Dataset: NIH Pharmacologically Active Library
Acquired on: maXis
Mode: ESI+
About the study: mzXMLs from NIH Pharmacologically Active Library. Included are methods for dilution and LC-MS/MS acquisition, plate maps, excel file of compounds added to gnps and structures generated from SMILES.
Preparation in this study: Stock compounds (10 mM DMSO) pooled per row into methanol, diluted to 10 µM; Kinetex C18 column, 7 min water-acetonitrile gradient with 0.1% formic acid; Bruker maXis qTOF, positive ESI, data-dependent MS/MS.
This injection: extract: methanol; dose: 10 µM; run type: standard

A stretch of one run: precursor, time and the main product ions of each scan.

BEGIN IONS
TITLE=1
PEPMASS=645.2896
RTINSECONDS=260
148.0464 140
167.0799 159
236.1581 425
237.1105 999
237.1690 266
239.1224 159
255.1082 150
327.0787 162
395.1842 202
403.8302 153
END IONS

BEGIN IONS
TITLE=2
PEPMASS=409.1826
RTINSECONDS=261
121.0644 999
135.0802 794
161.0933 829
170.0748 617
171.0786 588
173.0944 631
179.0803 645
207.0551 631
235.1125 559
277.1497 631
END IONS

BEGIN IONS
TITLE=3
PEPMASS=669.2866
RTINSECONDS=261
105.0312 134
256.1423 104
256.7957 129
261.1102 999
262.1151 159
272.1131 129
301.1466 118
356.8844 126
397.7496 107
427.8795 120
END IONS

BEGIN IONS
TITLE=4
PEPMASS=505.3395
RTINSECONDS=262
123.1201 94
139.0926 108
271.1260 90
311.1586 126
332.8996 88
355.0147 120
372.1099 92
380.9034 96
448.5227 92
505.3342 999
END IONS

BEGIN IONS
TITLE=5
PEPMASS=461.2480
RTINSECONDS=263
91.0534 960
99.0407 440
105.0324 283
105.0695 363
107.0494 281
119.0859 286
135.0804 248
174.1311 245
268.1712 999
269.1731 451
END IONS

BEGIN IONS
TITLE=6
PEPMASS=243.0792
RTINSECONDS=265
115.0553 999
116.0562 76
121.0277 272
139.0539 107
140.0607 76
141.0706 747
142.0744 138
151.0524 98
152.0585 153
168.0564 177
END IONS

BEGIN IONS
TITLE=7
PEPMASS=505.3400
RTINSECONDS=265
249.9910 72
265.0558 108
287.2606 74
324.0088 82
408.8257 79
411.8051 74
427.1725 76
447.8744 72
501.6895 82
505.3342 999
END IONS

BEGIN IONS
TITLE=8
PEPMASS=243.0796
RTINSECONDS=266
115.0548 999
116.0579 110
121.0284 247
139.0539 87
140.0604 56
141.0699 730
142.0730 110
151.0551 74
168.0573 193
169.0655 102
END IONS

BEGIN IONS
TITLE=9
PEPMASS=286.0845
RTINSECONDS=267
102.0905 458
139.0107 403
140.0574 477
147.8965 422
153.0503 495
168.0770 449
184.1183 550
194.0670 440
212.1412 486
222.0586 999
END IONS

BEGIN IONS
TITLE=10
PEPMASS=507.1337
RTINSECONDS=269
209.0995 280
241.0933 260
250.1824 280
265.0579 999
266.0620 859
273.0500 609
284.0579 250
317.0352 260
382.1320 260
505.3289 619
END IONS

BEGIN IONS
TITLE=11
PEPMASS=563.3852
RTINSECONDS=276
155.9819 835
219.8720 917
250.1804 713
255.1115 693
261.7988 713
284.1585 795
384.2320 734
397.9565 815
413.9764 999
512.4813 917
END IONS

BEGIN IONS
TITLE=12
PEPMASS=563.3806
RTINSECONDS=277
216.0639 61
236.1434 71
250.1803 132
271.0868 75
332.7655 60
341.3927 61
494.5507 79
500.6509 61
546.3190 83
563.3740 999
END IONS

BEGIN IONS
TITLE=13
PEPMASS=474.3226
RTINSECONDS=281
46.0394 131
174.0747 125
200.0614 137
247.1164 159
250.1764 999
251.1829 315
297.3217 144
304.1556 131
325.0050 122
345.0688 140
END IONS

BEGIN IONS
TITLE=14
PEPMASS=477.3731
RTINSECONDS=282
95.0820 182
123.1179 143
176.2056 163
179.0012 137
187.1171 179
250.1759 999
251.1793 221
317.2159 143
389.9489 182
414.8595 156
END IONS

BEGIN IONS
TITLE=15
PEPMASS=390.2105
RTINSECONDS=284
91.0538 237
105.0352 339
105.0721 279
107.0505 174
149.0233 231
149.0606 999
150.0687 231
178.1221 243
268.1703 213
269.1795 198
END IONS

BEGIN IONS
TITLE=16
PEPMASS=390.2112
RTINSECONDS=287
91.0544 508
105.0337 999
106.0375 171
107.0472 232
120.0607 123
135.0816 222
149.0217 175
149.0587 865
150.0626 301
268.1678 153
END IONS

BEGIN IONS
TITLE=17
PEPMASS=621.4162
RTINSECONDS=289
128.9560 194
139.0690 204
249.1415 167
299.9320 261
309.3354 173
319.9226 173
393.1584 225
411.0008 209
440.7833 241
621.4193 999
END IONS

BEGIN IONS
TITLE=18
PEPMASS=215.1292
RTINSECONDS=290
97.9889 630
117.0694 489
154.0560 478
156.0339 500
156.9601 521
170.0567 489
171.1070 999
183.0931 478
184.0990 478
185.1239 467
END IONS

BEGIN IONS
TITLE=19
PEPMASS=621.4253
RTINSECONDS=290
132.0871 677
205.0410 644
226.1191 846
303.0735 677
336.8402 745
429.9735 999
433.4886 660
448.7627 677
476.5477 846
513.8288 677
END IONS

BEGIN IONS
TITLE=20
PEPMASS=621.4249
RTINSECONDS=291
65.9496 39
281.9487 40
284.1889 46
335.2099 45
404.9753 50
457.2015 43
550.3367 39
580.4615 40
619.2963 58
621.4184 999
END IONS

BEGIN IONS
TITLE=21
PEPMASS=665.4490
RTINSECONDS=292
90.1068 488
233.0220 566
260.8627 466
309.0874 511
327.0732 444
332.9762 500
368.2426 488
551.0279 522
601.9865 433
665.4421 999
END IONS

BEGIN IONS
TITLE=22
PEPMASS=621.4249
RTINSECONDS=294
193.1189 23
214.0355 24
268.1750 23
285.7547 24
351.4316 28
366.3393 28
377.2148 24
388.7320 23
545.3651 24
621.4176 999
END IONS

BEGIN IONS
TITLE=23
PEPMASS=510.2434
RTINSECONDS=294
141.0703 534
142.0728 177
169.0639 171
178.1208 169
197.0591 207
225.0670 580
226.0711 145
268.1697 999
269.0869 170
269.1739 304
END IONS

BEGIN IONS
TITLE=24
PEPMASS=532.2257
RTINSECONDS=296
91.0548 136
92.0576 176
174.1354 115
175.1454 134
182.1870 122
194.0411 169
200.8959 113
268.1696 999
269.1703 291
270.1964 120
END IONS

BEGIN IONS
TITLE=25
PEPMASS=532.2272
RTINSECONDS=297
91.0539 390
174.1325 202
186.0460 228
194.0286 219
196.0338 219
226.1313 206
228.9353 245
247.9400 223
268.1710 999
269.1689 464
END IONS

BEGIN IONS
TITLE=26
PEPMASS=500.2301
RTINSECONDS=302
163.0714 619
187.0762 375
277.1816 416
295.1054 351
303.1606 731
316.1262 351
333.1389 731
341.1025 999
359.1099 684
377.1299 387
END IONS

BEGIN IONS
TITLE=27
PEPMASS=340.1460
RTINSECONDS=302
115.0567 547
123.0454 999
137.0323 547
139.0047 558
151.0352 589
162.0781 704
187.0776 641
211.0292 589
221.0096 568
261.0773 715
END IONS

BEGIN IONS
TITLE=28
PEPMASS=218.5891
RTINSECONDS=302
104.9986 533
132.9463 495
136.0369 552
150.0307 666
159.0392 647
163.0297 999
168.0451 790
177.0516 514
200.9877 495
216.9306 523
END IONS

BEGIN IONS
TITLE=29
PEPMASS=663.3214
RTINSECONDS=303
265.1035 103
304.1700 112
325.1477 237
331.0610 134
340.1377 204
341.1069 101
343.1481 999
344.1550 239
353.1346 103
491.0644 101
END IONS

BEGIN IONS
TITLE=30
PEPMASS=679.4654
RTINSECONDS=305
58.9408 67
291.1015 61
313.0536 96
358.1376 72
416.7749 62
429.2804 62
437.1846 68
455.0881 67
488.7601 71
679.4554 999
END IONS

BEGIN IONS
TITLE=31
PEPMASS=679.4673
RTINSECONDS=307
286.1480 25
302.3568 23
345.0280 22
361.0552 23
443.8643 26
494.9488 26
556.1081 23
602.5427 21
637.2418 22
679.4613 999
END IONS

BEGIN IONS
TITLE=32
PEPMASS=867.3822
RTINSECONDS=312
437.1935 86
453.1658 999
454.1672 248
455.1693 106
456.1728 64
END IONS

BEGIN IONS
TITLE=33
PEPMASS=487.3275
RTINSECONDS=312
130.9916 252
218.9435 274
221.1489 281
275.9453 414
283.1464 274
351.0249 252
392.8197 326
445.2775 414
471.1674 259
487.3262 999
END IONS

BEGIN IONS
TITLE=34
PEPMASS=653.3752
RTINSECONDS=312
162.9384 158
201.0708 145
239.1504 145
246.9602 148
293.3100 162
421.2285 148
437.1928 999
438.1901 351
439.2071 155
470.0837 155
END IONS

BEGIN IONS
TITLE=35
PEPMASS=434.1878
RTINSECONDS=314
111.1202 518
118.9404 463
119.0879 999
136.0812 472
137.1000 463
169.0566 481
175.0742 500
280.9269 536
303.1294 645
370.0399 509
END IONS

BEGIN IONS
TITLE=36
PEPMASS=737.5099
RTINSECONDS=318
119.0816 133
133.9882 129
267.9633 144
416.8977 147
428.8403 144
435.1613 140
452.9560 133
480.1967 147
503.7737 133
737.5032 999
END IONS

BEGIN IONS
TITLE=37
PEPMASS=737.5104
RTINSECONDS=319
173.0812 86
259.2677 67
422.2875 69
437.1940 79
468.1916 65
474.0106 96
591.1030 70
609.7372 76
634.9692 96
737.5046 999
END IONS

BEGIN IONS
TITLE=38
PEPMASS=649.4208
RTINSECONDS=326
154.1550 468
287.9383 414
329.3211 504
337.1143 999
351.0056 522
387.2491 468
437.1969 711
441.9288 585
603.4056 639
649.4112 693
END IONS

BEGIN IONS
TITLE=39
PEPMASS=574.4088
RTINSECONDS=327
162.1318 264
233.1796 239
262.1206 276
268.1734 999
292.0598 233
337.1057 319
423.0596 264
438.2004 294
459.0196 313
487.0980 239
END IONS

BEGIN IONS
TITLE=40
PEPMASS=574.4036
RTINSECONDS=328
91.0560 210
121.8359 173
133.0611 190
135.0822 178
146.1082 190
245.1398 285
268.1673 999
269.1694 475
299.9287 198
471.2965 190
END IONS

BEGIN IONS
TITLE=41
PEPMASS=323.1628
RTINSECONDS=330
146.9781 494
154.9917 434
157.0177 434
171.1983 474
196.1120 999
198.1099 444
222.1297 494
237.9730 575
245.1058 596
307.1414 515
END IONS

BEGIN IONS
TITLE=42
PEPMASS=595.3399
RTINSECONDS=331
317.1437 957
318.1436 485
330.1024 259
335.1508 999
336.1563 259
342.9465 278
353.1624 400
391.0859 306
492.2784 264
539.2109 273
END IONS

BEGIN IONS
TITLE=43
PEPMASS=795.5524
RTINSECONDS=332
216.0904 791
354.0896 812
452.8586 749
465.1646 957
479.8566 749
564.6179 999
629.0399 770
662.8271 770
704.9294 729
771.9285 853
END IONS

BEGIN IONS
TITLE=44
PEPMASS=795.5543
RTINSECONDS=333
107.9726 999
140.0685 832
283.0591 703
309.9101 869
344.8324 999
438.8220 888
442.7541 814
523.6387 777
567.7713 925
622.2387 943
END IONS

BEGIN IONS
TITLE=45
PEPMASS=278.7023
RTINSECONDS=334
53.9989 198
57.0734 146
91.0539 289
107.0523 146
135.0826 265
140.1430 999
141.1416 265
177.0918 161
178.1225 527
179.0359 158
END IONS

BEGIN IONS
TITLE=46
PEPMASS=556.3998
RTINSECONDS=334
105.0660 268
107.0546 360
133.0635 236
133.0864 248
137.0790 236
162.1314 208
176.1132 216
183.8427 248
268.1674 999
269.1696 532
END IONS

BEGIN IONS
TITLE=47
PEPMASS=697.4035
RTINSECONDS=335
360.1938 999
361.1974 248
362.1967 78
378.2026 124
379.2048 50
380.2174 41
END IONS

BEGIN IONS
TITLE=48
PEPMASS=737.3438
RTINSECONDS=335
356.1124 104
374.1174 163
376.1141 143
392.1267 999
393.1282 327
394.1271 332
395.1285 148
402.1295 241
403.1238 143
404.1179 167
END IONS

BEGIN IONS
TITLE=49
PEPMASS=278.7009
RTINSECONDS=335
84.1003 208
86.0116 265
91.0533 506
95.0800 208
107.0497 363
135.0823 367
140.1433 999
141.1488 412
176.9990 241
178.1241 726
END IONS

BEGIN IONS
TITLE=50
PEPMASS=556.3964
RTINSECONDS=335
61.8970 133
91.0576 133
160.1152 202
222.1903 149
242.0768 133
268.1703 999
269.1706 346
269.2088 195
340.2258 149
512.2015 163
END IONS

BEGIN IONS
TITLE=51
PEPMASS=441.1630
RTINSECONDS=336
123.0781 181
133.0955 191
246.0412 198
265.1665 198
330.0902 324
344.1080 191
374.1328 191
375.3032 188
392.1274 999
394.1248 244
END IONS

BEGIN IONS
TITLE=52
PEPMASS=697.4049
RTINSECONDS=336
139.1421 116
243.1933 96
358.3003 105
360.1942 999
361.1892 548
362.2045 188
378.2076 371
379.2017 232
413.2858 101
507.7392 110
END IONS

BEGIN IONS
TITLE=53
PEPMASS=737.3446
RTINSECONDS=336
374.1191 249
376.1107 150
377.1092 96
392.1285 999
393.1323 176
394.1279 405
400.1350 114
402.1270 218
418.1431 97
737.3348 647
END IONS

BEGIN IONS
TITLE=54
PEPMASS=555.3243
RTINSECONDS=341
177.0332 232
232.9033 260
233.1859 327
286.9061 251
289.1532 999
293.1802 199
307.1663 213
343.1121 199
419.2085 213
538.2219 189
END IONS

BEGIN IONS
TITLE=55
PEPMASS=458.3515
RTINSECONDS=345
102.0514 543
116.0688 478
158.1207 599
174.0407 351
174.0766 467
230.1398 999
231.1421 329
286.1973 538
342.2590 417
343.2635 516
END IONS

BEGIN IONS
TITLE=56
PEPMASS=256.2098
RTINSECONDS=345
138.0034 224
152.9443 214
156.0825 604
157.0800 243
158.0958 228
167.0698 300
171.1072 999
172.1100 323
184.1145 533
210.1312 262
END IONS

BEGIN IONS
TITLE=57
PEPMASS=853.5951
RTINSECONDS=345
278.8857 254
300.1979 223
312.8850 236
317.1700 227
353.9769 254
462.8276 232
564.9579 200
636.7150 227
729.2314 204
853.5903 999
END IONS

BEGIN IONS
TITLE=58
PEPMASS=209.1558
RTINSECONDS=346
97.9897 443
120.0913 405
133.0174 519
133.1070 443
134.0017 547
137.0579 556
179.1035 405
193.1201 396
194.1301 999
209.1563 688
END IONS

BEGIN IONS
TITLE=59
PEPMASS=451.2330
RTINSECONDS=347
101.9496 906
285.0850 814
306.2069 962
323.2205 814
342.2571 759
349.8805 999
375.1643 943
396.2823 851
425.2733 777
449.2603 906
END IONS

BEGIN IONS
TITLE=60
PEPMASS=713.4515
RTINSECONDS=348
200.1007 653
301.1604 706
359.1997 733
407.1751 999
434.4423 826
436.9141 639
463.2607 639
490.0986 653
629.0184 666
703.6707 706
END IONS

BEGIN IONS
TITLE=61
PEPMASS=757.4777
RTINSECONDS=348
201.0507 264
324.1228 323
371.1581 382
407.1739 376
416.8277 270
480.3134 294
486.1499 288
505.1091 306
679.3345 276
757.4705 999
END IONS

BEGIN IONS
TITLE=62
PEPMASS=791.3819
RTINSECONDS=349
104.9761 64
119.1465 73
222.9310 67
322.0550 66
407.1823 999
408.1874 318
409.1891 122
442.1173 67
491.0155 67
521.2453 70
END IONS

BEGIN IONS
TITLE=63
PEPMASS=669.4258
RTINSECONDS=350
171.0628 760
222.1415 704
224.9208 662
227.1255 802
265.1296 676
278.1317 647
343.1196 690
392.0901 676
488.9191 647
592.1915 999
END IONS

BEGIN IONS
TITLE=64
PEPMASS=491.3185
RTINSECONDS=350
61.0218 323
95.9847 374
117.0939 331
224.9059 374
257.1461 999
275.1556 295
359.2350 288
365.1287 295
384.9854 309
456.1933 367
END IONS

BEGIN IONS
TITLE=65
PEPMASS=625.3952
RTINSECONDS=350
111.0362 54
199.1056 54
219.1525 64
244.9749 56
328.1164 58
456.2783 58
498.4978 65
553.2877 80
561.4673 70
625.3896 999
END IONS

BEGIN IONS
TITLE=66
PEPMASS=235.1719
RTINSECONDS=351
102.9147 460
103.0621 452
107.0494 930
115.0611 452
135.0823 460
142.0732 495
149.1325 539
165.1024 478
179.1097 851
235.1694 999
END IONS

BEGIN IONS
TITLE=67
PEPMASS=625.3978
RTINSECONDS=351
271.1491 242
288.9225 201
299.2469 209
299.9773 222
340.2170 238
344.1823 192
591.8769 196
622.8945 205
623.3243 192
625.3940 999
END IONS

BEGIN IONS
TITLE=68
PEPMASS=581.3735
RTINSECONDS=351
111.0405 999
148.0805 449
155.0633 432
170.0803 432
189.1401 415
199.0945 762
243.1222 406
303.1292 406
541.9828 466
570.5018 491
END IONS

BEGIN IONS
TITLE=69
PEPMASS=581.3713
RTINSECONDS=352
158.9640 379
183.0960 320
297.1743 287
331.1807 287
351.1404 366
353.1526 424
390.0434 327
441.1599 307
516.2504 359
581.3632 999
END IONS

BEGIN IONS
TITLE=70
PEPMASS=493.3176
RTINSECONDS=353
127.0324 170
164.9669 116
200.0953 93
216.0996 103
293.8657 93
295.0748 86
369.1137 128
381.1833 116
451.2542 97
493.3130 999
END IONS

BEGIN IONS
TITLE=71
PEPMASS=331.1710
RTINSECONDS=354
79.0303 234
105.0722 260
121.0623 255
121.1122 234
127.0160 536
149.0941 349
187.0152 307
219.0405 968
219.9164 245
240.2715 999
END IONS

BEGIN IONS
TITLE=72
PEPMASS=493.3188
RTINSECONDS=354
111.0447 789
116.9691 789
194.0272 789
218.9965 838
232.0933 918
241.1491 805
249.1828 902
250.8571 822
377.2728 854
402.1845 999
END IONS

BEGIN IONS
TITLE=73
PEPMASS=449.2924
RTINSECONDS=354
165.0565 685
171.0681 728
172.1110 671
215.0850 999
227.0092 756
233.9953 656
329.0185 756
337.1623 928
383.1547 685
407.2455 799
END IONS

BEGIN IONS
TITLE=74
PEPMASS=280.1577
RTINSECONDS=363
115.9509 317
122.0174 464
123.0252 317
140.0355 317
143.0927 279
168.0290 999
169.1186 279
214.9506 333
220.0373 311
224.0887 366
END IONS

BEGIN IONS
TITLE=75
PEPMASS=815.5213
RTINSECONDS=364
112.9466 140
113.0629 135
155.0585 113
173.0783 130
214.1634 150
443.2315 115
464.2415 118
471.8456 138
690.4086 113
815.5187 999
END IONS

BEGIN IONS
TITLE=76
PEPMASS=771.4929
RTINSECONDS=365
178.9935 124
244.1191 81
371.1473 91
375.2190 87
468.3593 85
542.7710 83
685.3685 126
685.4189 99
686.3831 201
771.4875 999
END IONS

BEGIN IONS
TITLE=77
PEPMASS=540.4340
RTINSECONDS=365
51.0466 144
95.0122 131
104.9498 136
123.1169 265
283.2632 862
284.2676 364
334.3542 142
340.3213 999
341.3197 280
366.3322 212
END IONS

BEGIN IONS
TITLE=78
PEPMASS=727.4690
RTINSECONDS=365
125.0157 428
171.0759 495
287.1479 336
301.1333 353
317.7766 529
332.1814 361
332.8492 327
477.7137 319
641.3504 999
655.3565 327
END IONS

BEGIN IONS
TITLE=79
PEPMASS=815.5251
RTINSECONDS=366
324.8548 922
325.1454 826
420.2079 845
456.1441 999
537.3824 845
597.7846 865
613.7340 845
635.6761 884
688.4600 826
772.4812 903
END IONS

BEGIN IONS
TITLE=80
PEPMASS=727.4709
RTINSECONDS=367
143.1118 465
184.1074 475
185.0814 446
243.1236 727
287.1497 543
319.2115 504
509.4760 543
641.3487 495
641.3549 999
643.3854 465
END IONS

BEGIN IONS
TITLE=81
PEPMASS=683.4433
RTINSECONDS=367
156.0813 58
215.0966 69
244.1295 57
262.0952 92
279.7871 58
301.1297 73
406.1557 62
597.3071 80
598.3001 61
683.4335 999
END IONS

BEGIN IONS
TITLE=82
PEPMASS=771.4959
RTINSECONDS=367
261.0491 806
301.0226 824
360.2127 946
398.1154 806
442.8422 859
465.2114 859
477.9702 859
557.5786 876
677.4485 999
702.2838 841
END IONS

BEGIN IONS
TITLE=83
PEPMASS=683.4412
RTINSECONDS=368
171.0617 105
181.8057 39
271.1472 51
453.4856 43
476.8051 42
557.3045 42
595.4173 38
597.3234 94
680.4651 42
683.4338 999
END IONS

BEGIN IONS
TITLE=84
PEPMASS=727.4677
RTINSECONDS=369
199.0899 285
251.1283 172
276.9581 205
301.1424 190
420.2407 190
470.2997 190
617.4478 194
621.2369 172
643.3671 172
727.4575 999
END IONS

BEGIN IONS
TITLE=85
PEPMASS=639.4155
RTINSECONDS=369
111.0438 62
171.0624 54
199.0932 50
215.0912 59
243.1226 49
375.1977 60
391.1965 36
553.2941 95
567.3414 45
639.4084 999
END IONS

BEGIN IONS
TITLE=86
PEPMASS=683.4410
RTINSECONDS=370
145.0544 95
200.1043 89
227.1326 82
301.1409 89
343.8656 91
373.0715 82
493.6583 85
597.3181 83
680.4731 146
683.4343 999
END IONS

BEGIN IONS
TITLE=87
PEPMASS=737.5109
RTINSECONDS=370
158.9292 886
158.9694 792
201.8339 792
239.8470 904
285.0827 999
289.9254 829
466.3035 848
533.3447 848
569.3104 829
676.1143 904
END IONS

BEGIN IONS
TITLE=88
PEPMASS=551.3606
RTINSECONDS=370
156.0809 121
171.0666 89
199.0892 89
227.1176 103
238.2161 89
247.9372 95
287.1411 125
393.9891 93
547.8566 105
551.3547 999
END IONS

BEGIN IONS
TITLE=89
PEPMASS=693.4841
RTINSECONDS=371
217.9877 66
226.9629 74
290.8409 77
298.8240 72
304.1980 62
312.9559 81
514.9633 62
547.5720 66
561.3032 77
693.4765 999
END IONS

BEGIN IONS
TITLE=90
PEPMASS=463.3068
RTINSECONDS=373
129.9958 169
218.0774 176
276.9548 166
323.1388 194
337.1675 277
343.2379 173
349.1594 200
378.9487 225
389.3916 166
463.3027 999
END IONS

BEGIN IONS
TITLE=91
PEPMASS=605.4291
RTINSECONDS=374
191.1821 58
251.7689 49
291.1258 50
315.1915 322
316.1923 115
344.2009 48
437.2453 56
453.1336 51
575.1320 50
605.4237 999
END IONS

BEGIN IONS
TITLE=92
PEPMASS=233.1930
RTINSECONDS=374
113.1032 303
131.0813 389
133.0614 312
144.0921 416
187.1118 289
202.1376 262
203.1384 335
217.1587 999
218.1594 375
227.0692 285
END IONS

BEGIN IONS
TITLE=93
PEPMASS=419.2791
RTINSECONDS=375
129.0512 218
162.9054 142
238.0436 151
250.1861 171
293.1439 212
332.8637 136
342.7881 160
377.1607 232
413.6932 136
419.2779 999
END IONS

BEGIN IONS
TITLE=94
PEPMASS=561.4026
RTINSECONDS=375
131.1237 51
158.9565 53
206.1428 67
274.1067 62
275.1523 53
298.9233 60
396.1441 57
398.1868 51
501.9343 51
561.3956 999
END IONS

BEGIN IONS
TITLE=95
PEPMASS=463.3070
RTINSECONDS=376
133.0658 76
138.0922 84
303.1154 76
351.2933 74
363.3548 78
377.2068 102
382.2760 102
407.3056 87
424.3139 78
463.3044 999
END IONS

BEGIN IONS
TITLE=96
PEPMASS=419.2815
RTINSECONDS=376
102.0905 139
111.0425 139
149.0411 147
225.1566 133
246.8694 147
252.8532 127
272.2383 150
314.8066 191
378.1584 147
419.2776 999
END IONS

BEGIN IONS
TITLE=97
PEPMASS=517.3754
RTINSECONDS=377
74.8959 54
119.0859 56
128.0425 56
169.0903 58
171.0161 65
188.0987 58
304.8437 55
349.1796 139
495.0912 55
517.3709 999
END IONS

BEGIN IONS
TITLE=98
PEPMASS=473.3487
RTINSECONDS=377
135.1194 71
149.1360 108
169.0152 79
184.8833 74
221.1490 84
236.8690 73
317.1135 73
331.1266 78
403.2070 79
473.3437 999
END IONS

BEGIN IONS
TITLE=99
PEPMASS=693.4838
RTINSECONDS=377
127.0333 199
272.8528 217
278.0190 234
329.1629 208
356.9152 190
405.1677 181
432.9302 248
497.2014 199
521.1099 217
693.4734 999
END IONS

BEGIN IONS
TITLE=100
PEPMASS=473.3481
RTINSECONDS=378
159.0897 81
174.8927 81
178.9217 83
208.0134 79
343.1939 81
369.1755 100
459.3878 106
470.4209 95
471.2760 120
473.3442 999
END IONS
